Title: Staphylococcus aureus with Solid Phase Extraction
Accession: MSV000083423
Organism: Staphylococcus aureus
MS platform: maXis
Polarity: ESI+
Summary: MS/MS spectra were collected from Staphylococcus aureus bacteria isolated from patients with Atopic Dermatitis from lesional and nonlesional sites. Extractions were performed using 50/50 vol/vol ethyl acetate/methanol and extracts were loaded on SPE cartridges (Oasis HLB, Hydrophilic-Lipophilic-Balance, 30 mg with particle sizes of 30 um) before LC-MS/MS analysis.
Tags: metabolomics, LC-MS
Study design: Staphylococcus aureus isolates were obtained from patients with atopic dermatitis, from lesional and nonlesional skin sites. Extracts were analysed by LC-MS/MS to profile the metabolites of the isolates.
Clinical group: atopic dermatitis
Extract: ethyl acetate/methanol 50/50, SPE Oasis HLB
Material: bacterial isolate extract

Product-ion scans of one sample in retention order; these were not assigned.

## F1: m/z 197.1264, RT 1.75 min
{"peaks": {"197.128": 100, "120.084": 9}}

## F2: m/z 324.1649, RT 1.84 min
{"peaks": {"311.154": 13, "295.042": 11, "289.152": 11, "285.278": 12, "273.147": 10, "272.133": 100, "271.805": 4, "254.124": 14, "244.137": 11, "238.093": 12, "233.091": 9, "229.150": 15, "227.112": 9, "213.086": 6, "195.072": 13, "183.137": 10, "182.062": 9}}

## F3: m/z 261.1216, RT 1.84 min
{"peaks": {"246.096": 41, "244.123": 37, "241.124": 28, "237.939": 12, "237.113": 16, "233.129": 24, "231.150": 28, "219.115": 37, "197.075": 28, "164.070": 15, "157.134": 27, "155.080": 40, "149.027": 35, "136.076": 100, "107.051": 36}}

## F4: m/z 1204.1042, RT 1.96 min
{"peaks": {"944.991": 12, "943.989": 57, "943.896": 6, "943.813": 5, "942.594": 5, "679.827": 5, "563.279": 7, "340.957": 6, "323.116": 7, "288.188": 13, "284.107": 24, "283.104": 100, "283.052": 8, "281.107": 5}}

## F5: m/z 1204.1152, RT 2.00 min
{"peaks": {"1014.913": 5, "1005.951": 5, "945.987": 10, "944.996": 9, "944.950": 6, "943.998": 88, "922.964": 4, "829.985": 4, "601.357": 5, "586.164": 7, "538.128": 6, "284.103": 20, "283.106": 100, "283.067": 7, "281.118": 6, "261.115": 8, "227.867": 5}}

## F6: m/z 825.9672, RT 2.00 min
{"peaks": {"825.962": 100, "712.938": 10, "693.944": 17, "693.875": 29, "677.963": 7, "672.091": 8, "635.297": 11, "633.112": 11, "582.908": 8, "581.942": 10, "568.188": 12, "507.770": 10, "502.798": 9, "494.191": 9, "490.913": 9, "471.912": 20, "470.906": 18, "469.921": 18, "459.951": 7, "449.917": 12, "446.020": 10, "406.028": 7, "357.758": 28, "355.905": 12, "319.993": 12, "306.945": 12, "303.933": 11, "283.084": 13, "272.930": 15, "272.126": 9, "265.902": 13, "262.119": 11, "261.123": 12, "247.889": 20, "245.986": 6, "212.100": 10}}

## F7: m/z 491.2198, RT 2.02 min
{"peaks": {"491.217": 61, "489.136": 13, "474.164": 9, "456.213": 6, "450.229": 7, "445.203": 9, "427.192": 8, "411.196": 12, "360.127": 7, "342.187": 6, "342.119": 12, "288.938": 6, "263.063": 36, "254.122": 12, "248.045": 15, "233.091": 12, "230.165": 13, "229.153": 100, "229.100": 13, "226.122": 10, "201.134": 10, "182.044": 46, "171.084": 17, "137.028": 6, "116.068": 14, "91.053": 16}}

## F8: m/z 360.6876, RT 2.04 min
{"peaks": {"355.187": 20, "352.701": 35, "338.146": 38, "334.063": 17, "333.036": 32, "329.160": 12, "323.167": 12, "292.131": 16, "283.012": 21, "276.142": 22, "270.163": 14, "251.145": 25, "244.159": 23, "244.125": 51, "235.120": 29, "231.129": 15, "227.134": 23, "226.121": 36, "223.142": 31, "207.115": 22, "199.067": 27, "187.104": 23, "181.063": 32, "178.117": 25, "176.114": 22, "130.104": 29, "129.108": 24, "129.060": 32, "118.033": 8, "116.068": 100, "110.070": 85}}

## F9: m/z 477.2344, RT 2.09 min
{"peaks": {"477.233": 78, "460.236": 12, "459.216": 17, "452.131": 10, "418.217": 13, "415.236": 19, "379.233": 10, "376.187": 11, "369.215": 17, "364.146": 13, "280.903": 14, "267.130": 10, "265.139": 5, "251.951": 10, "251.897": 5, "249.089": 56, "237.122": 9, "233.125": 9, "230.120": 13, "229.833": 5, "229.150": 100, "215.056": 13, "214.048": 30, "213.086": 20, "183.146": 8, "140.072": 15}}

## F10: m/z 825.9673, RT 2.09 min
{"peaks": {"825.972": 100, "823.006": 17, "790.028": 10, "695.970": 19, "694.972": 13, "694.318": 10, "693.982": 8, "693.924": 16, "675.999": 12, "591.779": 5, "581.971": 15, "579.948": 19, "571.055": 12, "471.951": 7, "471.912": 38, "450.912": 14, "449.898": 13, "370.940": 11, "364.159": 26, "357.907": 15, "350.993": 10, "319.908": 10, "266.883": 21, "263.902": 18, "261.902": 19, "254.909": 15, "245.890": 63, "243.893": 14, "191.953": 21}}

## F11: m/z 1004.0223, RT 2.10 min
{"peaks": {"951.249": 6, "946.224": 6, "946.001": 7, "945.034": 13, "944.988": 47, "943.996": 100, "943.836": 12, "937.440": 8, "921.999": 11, "902.018": 13, "874.820": 8, "789.982": 10, "752.092": 15, "748.022": 14, "744.236": 8, "697.993": 12, "690.141": 5, "657.960": 10, "655.999": 20, "563.984": 24, "553.074": 10, "546.503": 19, "540.128": 12, "535.121": 9, "510.229": 12, "482.932": 14, "438.689": 6, "361.141": 13, "295.118": 9, "233.125": 16}}

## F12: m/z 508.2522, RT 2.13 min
{"peaks": {"508.248": 100, "506.282": 5, "506.204": 8, "503.660": 6, "490.254": 5, "489.316": 5, "485.126": 4, "446.260": 4, "446.217": 7, "419.206": 7, "419.184": 7, "410.090": 3, "391.214": 9, "386.172": 6, "385.233": 5, "317.093": 6, "261.121": 7, "248.913": 6, "234.131": 4, "229.119": 5, "227.108": 11, "156.070": 8, "110.065": 17, "93.042": 7}}

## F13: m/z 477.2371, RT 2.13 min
{"peaks": {"477.237": 69, "475.261": 14, "474.207": 5, "451.161": 18, "422.008": 13, "400.903": 10, "343.153": 14, "339.215": 18, "338.078": 14, "328.137": 14, "324.194": 15, "312.173": 11, "275.147": 5, "265.148": 10, "249.093": 35, "248.175": 23, "230.174": 22, "229.154": 100, "226.114": 21, "223.874": 7, "183.142": 13, "173.137": 12, "167.078": 23}}

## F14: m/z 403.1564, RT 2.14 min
{"peaks": {"403.154": 53, "401.202": 6, "379.254": 14, "369.226": 5, "339.211": 5, "299.211": 52, "292.122": 9, "287.181": 15, "281.195": 27, "281.164": 11, "271.185": 8, "269.078": 10, "268.172": 10, "266.164": 8, "258.165": 6, "245.128": 23, "244.128": 100, "237.131": 17, "233.127": 11, "226.106": 9, "200.139": 11, "183.148": 14, "183.115": 8, "182.131": 12, "181.130": 13, "181.052": 10, "177.093": 13, "156.050": 12, "147.076": 15, "129.105": 28}}

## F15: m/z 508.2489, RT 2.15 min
{"peaks": {"508.251": 100, "491.264": 4, "490.224": 5, "489.481": 1, "438.166": 4, "437.204": 6, "428.225": 5, "425.195": 2, "419.201": 9, "409.882": 3, "403.199": 4, "391.204": 16, "340.211": 4, "336.092": 4, "322.181": 4, "316.956": 3, "313.063": 5, "294.190": 7, "260.116": 4, "251.157": 7, "235.108": 7, "231.111": 4, "227.105": 9, "227.070": 5, "215.142": 3, "178.140": 8, "156.074": 5, "110.069": 21, "110.044": 5}}

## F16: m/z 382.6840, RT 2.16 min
{"peaks": {"382.687": 19, "356.128": 11, "314.165": 7, "282.140": 7, "268.167": 7, "266.130": 12, "264.129": 13, "261.064": 11, "260.019": 7, "259.133": 11, "259.072": 68, "256.039": 8, "247.100": 8, "245.166": 20, "245.134": 14, "244.164": 100, "237.128": 12, "235.116": 8, "226.163": 8, "217.122": 22, "215.139": 37, "211.139": 7, "207.125": 9, "199.112": 7, "196.082": 7, "196.049": 10, "195.069": 8, "192.131": 10, "186.091": 10, "167.079": 23, "167.059": 7, "148.117": 7, "147.109": 9, "127.082": 7, "122.064": 11, "110.073": 16}}

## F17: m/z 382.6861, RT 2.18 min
{"peaks": {"382.689": 5, "363.180": 5, "356.127": 5, "328.157": 8, "297.186": 4, "286.183": 5, "277.081": 14, "266.126": 12, "265.140": 4, "261.069": 10, "260.055": 9, "259.126": 4, "259.074": 40, "245.167": 9, "245.122": 9, "244.163": 100, "235.118": 6, "231.085": 6, "226.156": 9, "217.133": 21, "215.135": 8, "213.086": 5, "196.059": 18, "195.079": 15, "185.091": 9, "183.149": 5, "167.080": 34, "155.096": 7, "155.066": 5, "147.108": 8, "129.103": 9}}

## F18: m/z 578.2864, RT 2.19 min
{"peaks": {"578.287": 100, "576.283": 15, "538.268": 10, "514.289": 15, "501.236": 11, "428.211": 13, "379.207": 12, "363.178": 26, "350.134": 36, "323.169": 10, "322.174": 11, "315.190": 13, "314.174": 40, "313.199": 13, "312.186": 9, "311.176": 12, "294.122": 10, "293.200": 13, "266.125": 26, "249.093": 21, "229.157": 17, "226.119": 15, "217.119": 37, "217.094": 14, "213.162": 10, "208.110": 13, "207.107": 12, "201.072": 10, "194.128": 13, "189.072": 11, "185.087": 11, "181.103": 12, "167.077": 10, "165.113": 13, "148.040": 9, "120.048": 29}}

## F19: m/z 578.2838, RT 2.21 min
{"peaks": {"578.289": 100, "576.782": 11, "576.297": 46, "575.295": 26, "514.290": 18, "500.239": 20, "392.722": 12, "377.204": 14, "376.187": 80, "363.171": 11, "351.129": 15, "351.086": 11, "350.137": 94, "346.142": 11, "318.160": 10, "314.175": 46, "312.205": 17, "312.181": 12, "312.073": 12, "268.131": 15, "267.140": 15, "258.148": 11, "249.086": 10, "246.077": 11, "239.139": 13, "235.123": 12, "234.990": 11, "230.162": 19, "229.152": 65, "217.117": 23, "186.089": 11, "185.082": 12, "181.096": 14, "138.066": 15, "136.075": 13, "120.050": 26}}

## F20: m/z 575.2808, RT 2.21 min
{"peaks": {"575.281": 70, "573.330": 22, "528.054": 19, "466.218": 33, "399.669": 21, "392.165": 20, "376.185": 19, "363.185": 63, "351.107": 19, "350.139": 58, "350.100": 43, "341.131": 19, "335.173": 19, "329.176": 28, "328.173": 25, "327.140": 31, "315.176": 40, "314.172": 100, "302.193": 19, "294.113": 19, "268.163": 19, "266.123": 46, "249.106": 28, "245.123": 30, "238.128": 23, "235.114": 94, "233.102": 21, "229.150": 62, "229.124": 31, "226.118": 25, "217.118": 63, "208.106": 21, "155.094": 20, "120.052": 40, "111.075": 25, "98.059": 21}}

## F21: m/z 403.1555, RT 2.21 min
{"peaks": {"403.160": 100, "370.192": 8, "361.352": 6, "309.112": 8, "299.204": 9, "287.054": 17, "244.121": 15, "239.150": 4, "237.133": 9, "202.102": 9, "182.099": 8, "181.097": 13, "179.116": 12, "168.106": 4, "147.076": 15, "136.072": 45, "120.887": 5, "115.085": 12}}

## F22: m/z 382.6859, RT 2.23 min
{"peaks": {"364.201": 9, "347.192": 10, "339.196": 8, "314.172": 17, "296.150": 19, "286.178": 8, "276.177": 8, "272.169": 9, "266.129": 15, "261.068": 8, "259.069": 17, "253.125": 9, "252.170": 7, "244.166": 28, "229.158": 8, "227.152": 8, "217.132": 31, "215.141": 100, "212.099": 8, "210.137": 7, "209.092": 10, "199.109": 9, "196.089": 14, "196.057": 11, "196.042": 11, "195.108": 10, "191.083": 11, "183.146": 11, "178.049": 9, "171.113": 14, "167.085": 22, "155.070": 14, "148.038": 9, "139.096": 7, "129.097": 8, "110.070": 26}}

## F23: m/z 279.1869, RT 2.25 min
{"peaks": {"270.150": 13, "267.180": 7, "264.172": 7, "256.161": 8, "238.165": 7, "230.148": 13, "213.157": 11, "212.138": 9, "211.149": 6, "210.156": 5, "197.165": 8, "193.065": 6, "185.159": 8, "183.131": 6, "130.101": 10, "129.096": 5, "116.071": 100, "116.021": 7, "108.956": 11}}

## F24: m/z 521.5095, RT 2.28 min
{"peaks": {"482.286": 14, "482.226": 15, "480.495": 25, "454.936": 31, "454.881": 10, "438.216": 17, "433.953": 19, "402.229": 5, "395.259": 15, "359.266": 34, "347.234": 23, "330.960": 19, "320.923": 23, "298.140": 30, "279.137": 22, "277.093": 19, "246.922": 23, "244.133": 48, "235.975": 17, "233.054": 25, "229.934": 33, "217.117": 100, "187.138": 23, "166.065": 25, "140.065": 19, "136.082": 27}}

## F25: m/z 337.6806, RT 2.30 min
{"peaks": {"335.161": 17, "291.239": 9, "262.169": 24, "261.169": 24, "261.129": 15, "244.129": 100, "233.165": 12, "233.132": 11, "227.103": 23, "224.115": 12, "223.107": 34, "216.100": 6, "215.071": 14, "183.145": 11, "171.107": 43, "147.074": 37, "144.124": 13, "143.110": 21, "139.084": 9, "136.071": 19, "121.078": 12, "117.069": 13, "116.063": 30, "86.098": 12, "84.085": 13, "84.034": 10}}

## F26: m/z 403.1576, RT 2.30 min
{"peaks": {"403.156": 100, "401.281": 6, "401.172": 12, "401.079": 5, "381.205": 3, "361.321": 4, "330.173": 5, "288.194": 9, "244.165": 7, "217.087": 7, "213.160": 8, "213.066": 9, "201.140": 9, "162.057": 10, "113.987": 9}}

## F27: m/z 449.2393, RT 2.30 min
{"peaks": {"449.240": 11, "447.247": 9, "447.187": 10, "447.129": 9, "403.074": 11, "370.095": 11, "366.184": 11, "365.011": 11, "343.004": 15, "341.187": 9, "313.188": 8, "309.202": 11, "301.110": 7, "281.137": 26, "280.139": 34, "279.139": 100, "265.113": 10, "249.127": 16, "240.128": 10, "235.111": 11, "217.132": 11, "116.069": 27}}

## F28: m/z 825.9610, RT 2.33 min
{"peaks": {"825.969": 100, "823.991": 7, "805.961": 9, "790.038": 6, "728.264": 9, "713.325": 8, "696.344": 6, "693.929": 19, "687.118": 9, "609.285": 11, "583.934": 11, "581.939": 12, "581.792": 13, "566.262": 7, "549.903": 7, "521.228": 9, "516.898": 7, "510.238": 11, "496.118": 6, "493.099": 11, "469.927": 10, "467.922": 7, "449.926": 9, "441.165": 9, "440.658": 10, "412.082": 7, "355.885": 14, "355.140": 8, "339.891": 5, "329.978": 15, "272.077": 7, "264.889": 6, "244.128": 9, "238.957": 11, "229.920": 9, "216.924": 11}}

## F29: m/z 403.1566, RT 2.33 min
{"peaks": {"403.154": 100, "387.157": 11, "354.981": 5, "354.077": 11, "309.166": 10, "299.227": 18, "288.189": 21, "285.203": 16, "266.142": 18, "266.060": 13, "187.141": 15, "187.121": 8, "171.122": 21, "167.134": 12, "118.090": 16}}

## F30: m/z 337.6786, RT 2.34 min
{"peaks": {"268.166": 5, "261.122": 9, "245.130": 15, "244.128": 100, "233.127": 6, "227.103": 7, "171.112": 49, "147.075": 6, "143.117": 59, "130.047": 5}}
